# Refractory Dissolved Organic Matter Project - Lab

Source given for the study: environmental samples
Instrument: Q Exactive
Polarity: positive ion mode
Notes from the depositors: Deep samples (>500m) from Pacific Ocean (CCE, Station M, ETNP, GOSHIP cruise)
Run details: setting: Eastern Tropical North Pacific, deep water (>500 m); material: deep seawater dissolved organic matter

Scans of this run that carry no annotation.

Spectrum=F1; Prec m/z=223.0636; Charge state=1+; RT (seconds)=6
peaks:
- 60.9515=69
- 114.0255=73
- 135.0798=87
- 149.0591=80
- 163.0746=166
- 177.0907=132
- 181.0496=83
- 205.0852=134
- 207.0326=73
- 223.0623=999
//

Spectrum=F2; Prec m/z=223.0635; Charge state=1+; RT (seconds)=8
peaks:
- 71.0120=81
- 87.9401=80
- 128.9988=82
- 163.0381=88
- 177.0526=131
- 223.0618=999
//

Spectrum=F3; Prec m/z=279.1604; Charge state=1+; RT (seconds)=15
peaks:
- 89.9045=176
- 119.8865=187
- 135.0936=186
- 149.0224=999
- 167.0339=243
- 233.1162=340
- 233.1519=174
- 261.1143=268
- 261.1473=184
- 279.1605=352
//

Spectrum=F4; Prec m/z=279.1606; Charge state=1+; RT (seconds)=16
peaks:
- 65.0711=155
- 145.8725=158
- 149.0226=999
- 167.0323=307
- 219.0623=189
- 219.1375=165
- 237.8910=160
- 261.1125=282
- 262.7624=186
- 279.1582=428
//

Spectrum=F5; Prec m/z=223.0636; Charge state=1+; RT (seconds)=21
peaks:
- 120.0239=76
- 135.0807=136
- 149.0953=73
- 177.0529=94
- 177.0911=119
- 181.0859=107
- 181.1008=104
- 195.1016=73
- 218.7524=69
- 223.0616=999
//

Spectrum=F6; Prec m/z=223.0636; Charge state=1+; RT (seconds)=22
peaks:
- 67.9874=76
- 113.1172=85
- 131.8733=84
- 140.8571=76
- 149.0230=72
- 149.0584=129
- 163.0741=108
- 205.0467=76
- 206.0603=72
- 223.0619=999
//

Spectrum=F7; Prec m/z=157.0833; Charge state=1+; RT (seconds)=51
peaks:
- 110.1164=15
- 115.0870=20
- 129.0698=17
- 130.9819=18
- 133.9509=18
- 133.9744=17
- 139.0752=19
- 142.0777=24
- 144.9656=23
- 157.0831=999
//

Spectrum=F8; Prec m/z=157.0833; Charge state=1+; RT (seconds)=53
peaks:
- 74.9306=10
- 115.0857=10
- 115.9635=11
- 126.9549=15
- 133.9748=29
- 142.0776=23
- 143.8928=10
- 144.9660=20
- 151.9611=15
- 157.0830=999
//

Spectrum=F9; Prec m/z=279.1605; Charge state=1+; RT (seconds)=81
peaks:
- 71.0576=114
- 75.1046=122
- 119.0854=113
- 149.0229=999
- 154.2001=126
- 183.9314=181
- 201.0923=114
- 219.0572=134
- 261.1114=204
- 279.1603=183
//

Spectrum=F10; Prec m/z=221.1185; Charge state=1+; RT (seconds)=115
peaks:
- 137.0589=47
- 161.0586=63
- 161.0948=93
- 165.0541=366
- 175.1108=57
- 179.1062=310
- 190.8213=29
- 193.1210=44
- 203.1060=95
- 221.1152=999
//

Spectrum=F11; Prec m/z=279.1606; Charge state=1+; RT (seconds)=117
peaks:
- 62.9927=153
- 149.0231=999
- 164.8773=139
- 219.0555=143
- 219.1003=260
- 228.2793=165
- 232.1915=132
- 261.1116=130
- 261.1474=215
- 264.1434=192
//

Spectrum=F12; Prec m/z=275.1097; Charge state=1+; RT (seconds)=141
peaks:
- 110.8701=70
- 215.1040=66
- 275.1077=999
//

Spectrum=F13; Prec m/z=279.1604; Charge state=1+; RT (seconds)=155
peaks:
- 75.9561=178
- 127.8502=170
- 135.0795=176
- 149.0231=999
- 184.9230=175
- 185.0608=170
- 204.0429=197
- 219.0560=279
- 249.9039=243
- 279.1612=477
//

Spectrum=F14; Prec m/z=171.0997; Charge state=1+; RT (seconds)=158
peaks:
- 66.9110=12
- 89.0702=64
- 108.1471=12
- 140.8854=13
- 143.0840=23
- 147.9434=20
- 156.0919=22
- 171.0978=999
//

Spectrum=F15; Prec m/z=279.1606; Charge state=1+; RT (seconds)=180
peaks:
- 56.0251=159
- 58.0773=147
- 60.0247=153
- 93.1069=147
- 149.0229=999
- 182.8422=251
- 204.0437=305
- 215.1108=166
- 219.1024=160
- 279.1600=435
//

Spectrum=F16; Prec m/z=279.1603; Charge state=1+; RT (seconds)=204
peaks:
- 104.9034=167
- 137.0226=224
- 149.0234=999
- 220.8146=153
- 233.1159=260
- 279.1618=196
//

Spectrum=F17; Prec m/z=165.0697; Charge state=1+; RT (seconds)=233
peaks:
- 51.0483=8
- 69.0216=9
- 117.0841=8
- 119.0856=17
- 136.1466=10
- 137.0964=17
- 141.9788=26
- 147.0807=14
- 163.0532=9
- 165.0694=999
//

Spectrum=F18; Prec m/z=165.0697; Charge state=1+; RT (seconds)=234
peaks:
- 54.0479=8
- 119.0849=10
- 123.0802=10
- 137.0711=8
- 137.0957=24
- 141.1151=10
- 141.9780=30
- 147.0802=23
- 165.0694=999
//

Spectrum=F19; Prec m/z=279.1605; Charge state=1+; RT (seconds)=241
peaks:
- 54.0470=266
- 78.8873=219
- 78.8921=221
- 97.8630=200
- 149.0230=999
- 198.8530=201
- 207.9545=204
- 219.0553=368
- 233.1167=256
- 279.1591=368
//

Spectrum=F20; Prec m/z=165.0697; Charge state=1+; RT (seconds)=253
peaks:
- 82.0748=8
- 109.0648=14
- 119.0853=7
- 123.0805=15
- 137.0959=16
- 141.9790=23
- 146.0142=8
- 147.0811=20
- 165.0695=999
//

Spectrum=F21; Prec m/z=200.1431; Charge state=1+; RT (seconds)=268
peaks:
- 99.9886=7
- 119.9909=6
- 200.1427=999
//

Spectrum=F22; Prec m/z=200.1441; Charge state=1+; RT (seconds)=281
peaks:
- 64.9322=6
- 92.9962=11
- 116.9197=7
- 127.8382=8
- 139.9253=7
- 171.1138=11
- 172.0747=7
- 194.9437=12
- 198.1123=7
- 200.1426=999
//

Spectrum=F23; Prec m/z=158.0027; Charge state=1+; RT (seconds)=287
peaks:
- 97.0072=193
- 106.9916=184
- 125.0022=999
- 130.0073=37
- 143.0130=34
- 148.0181=83
- 158.0025=92
//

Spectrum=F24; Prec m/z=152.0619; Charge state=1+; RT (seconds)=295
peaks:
- 85.8788=7
- 95.0665=7
- 95.9540=7
- 110.0596=16
- 119.8841=10
- 124.0752=18
- 134.0596=11
- 142.1585=6
- 152.0613=999
//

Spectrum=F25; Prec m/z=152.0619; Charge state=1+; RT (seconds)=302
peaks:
- 84.0684=8
- 98.1076=7
- 107.9783=7
- 110.0598=24
- 117.0715=7
- 124.0754=15
- 127.0270=7
- 129.0206=13
- 146.9743=10
- 152.0613=999
//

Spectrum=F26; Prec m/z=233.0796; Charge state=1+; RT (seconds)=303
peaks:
- 76.0659=14
- 87.1141=16
- 99.8653=14
- 113.8409=15
- 149.1897=15
- 153.8078=15
- 158.0870=17
- 165.0428=15
- 215.1068=15
- 233.0775=999
//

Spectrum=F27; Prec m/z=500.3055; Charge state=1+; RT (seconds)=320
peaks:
- 133.0852=114
- 140.8232=52
- 201.1112=999
- 245.1376=263
- 266.7401=54
- 286.7417=56
- 289.1642=204
- 333.1909=94
- 373.1275=50
- 435.9747=55
//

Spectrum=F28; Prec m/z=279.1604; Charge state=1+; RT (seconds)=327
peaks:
- 50.0177=227
- 58.0044=263
- 149.0225=999
- 201.0907=232
- 219.0992=395
- 221.1134=258
- 231.2319=259
- 233.0502=362
- 238.0767=234
- 251.1421=269
//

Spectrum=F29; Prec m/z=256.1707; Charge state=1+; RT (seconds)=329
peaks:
- 54.0668=42
- 80.9914=49
- 113.9409=42
- 167.0849=999
- 214.2152=123
//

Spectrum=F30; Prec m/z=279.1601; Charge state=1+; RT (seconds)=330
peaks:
- 83.9124=171
- 88.9514=178
- 97.9552=178
- 149.0228=999
- 175.0759=185
- 182.1844=174
- 204.0415=171
- 233.1160=289
- 265.3341=187
- 279.1577=421
//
